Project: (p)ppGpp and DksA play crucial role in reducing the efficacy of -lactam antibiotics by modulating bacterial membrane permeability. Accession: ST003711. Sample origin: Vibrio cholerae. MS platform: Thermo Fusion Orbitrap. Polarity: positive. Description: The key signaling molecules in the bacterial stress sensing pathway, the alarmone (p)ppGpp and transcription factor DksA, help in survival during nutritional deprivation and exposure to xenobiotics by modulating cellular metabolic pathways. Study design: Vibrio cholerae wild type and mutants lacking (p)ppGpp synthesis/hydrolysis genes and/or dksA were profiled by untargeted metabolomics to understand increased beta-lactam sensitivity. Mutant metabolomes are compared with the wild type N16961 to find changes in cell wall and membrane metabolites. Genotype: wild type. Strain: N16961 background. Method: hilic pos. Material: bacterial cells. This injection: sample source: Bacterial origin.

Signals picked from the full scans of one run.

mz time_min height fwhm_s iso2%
448.2542 21.44 7.3e3 9 -
191.1179 21.44 6.4e3 55 -
179.1261 21.44 6.3e3 32 -
570.4577 21.44 6.3e3 36 -
95.0605 21.47 7.2e3 67 -
966.2174 21.47 6.1e3 21 -
381.2173 21.50 6.8e3 34 -
557.5541 21.50 6.0e3 41 -
178.1227 21.53 5.0e4 59 -
606.4654 21.53 7.7e3 83 -
201.2325 21.53 6.7e3 27 -
712.3454 21.56 6.9e3 98 -
155.1180 21.56 6.9e3 50 -
248.1857 21.56 6.0e3 50 -
403.6971 21.59 8.3e3 59 -
532.5325 21.59 8.0e3 57 -
200.1839 21.62 7.3e3 160 -
502.2435 21.62 6.0e3 32 -
524.5434 21.65 6.6e3 50 -
329.1726 21.65 6.6e3 41 -
185.1478 21.68 7.6e3 55 -
101.1075 21.70 1.2e4 101 -
106.0652 21.70 6.7e3 46 -
583.5104 21.70 6.4e3 14 -
674.4062 21.70 6.2e3 53 -
190.8232 21.76 9.2e3 146 -
289.2374 21.79 6.2e3 37 -
614.4500 21.79 6.2e3 18 -
199.0012 21.79 6.0e3 44 -
973.1695 21.82 6.6e3 18 -
438.6313 21.85 6.1e3 39 -
113.0711 21.85 6.0e3 23 -
394.3469 21.85 6.0e3 30 -
803.7371 21.85 5.9e3 14 -
178.1339 21.88 1.9e4 27 -
192.1747 21.88 7.1e3 25 -
330.9488 21.91 7.7e3 12 -
184.1445 21.97 6.2e4 126 -
438.3791 21.97 6.9e3 18 -
403.1108 21.97 6.7e3 30 -
436.6339 21.97 6.7e3 66 -
434.3126 22.00 1.5e4 9 -
376.2596 22.00 6.5e3 14 -
218.1540 22.00 6.0e3 14 -
912.3783 22.00 5.9e3 21 -
926.3550 22.03 6.2e3 37 -
448.2543 22.06 7.4e3 53 -
978.1245 22.06 6.0e3 34 -
947.2847 22.09 6.1e3 35 -
130.0863 22.12 7.2e3 73 -
973.1693 22.12 7.0e3 16 -
128.1435 22.15 3.0e4 34 -
122.0965 22.15 6.4e3 21 -
932.2712 22.18 6.4e3 66 -
966.2166 22.18 6.3e3 23 -
971.1721 22.21 7.6e3 50 -
946.2481 22.21 6.2e3 50 -
911.3421 22.24 7.0e3 66 -
297.2173 22.24 6.4e3 51 -
374.6860 22.24 6.1e3 43 -
97.0397 22.24 5.9e3 25 -
101.0962 22.27 6.1e3 27 -
304.3000 22.30 8.1e3 23 -
803.7371 22.30 7.5e3 16 -
376.2595 22.30 7.2e3 16 -
721.3932 22.30 6.6e3 27 -
855.5782 22.36 6.0e3 43 -
394.3469 22.39 6.0e3 12 -
464.6614 22.41 7.0e3 32 -
955.1979 22.41 6.0e3 21 -
250.7790 22.47 7.0e3 18 -
139.0503 22.50 5.9e3 27 -
701.4093 22.53 6.6e3 34 -
202.9693 22.53 6.4e3 32 -
118.0652 22.53 6.0e3 12 -
458.6001 22.59 6.0e3 25 -
659.4400 22.62 6.7e3 53 -
860.5334 22.62 6.0e3 25 -
226.1802 22.65 6.6e3 27 -
876.5073 22.68 6.1e3 14 -
122.0965 22.71 7.2e3 16 -
974.1304 22.71 6.7e3 34 -
376.2594 22.83 6.1e3 11 -
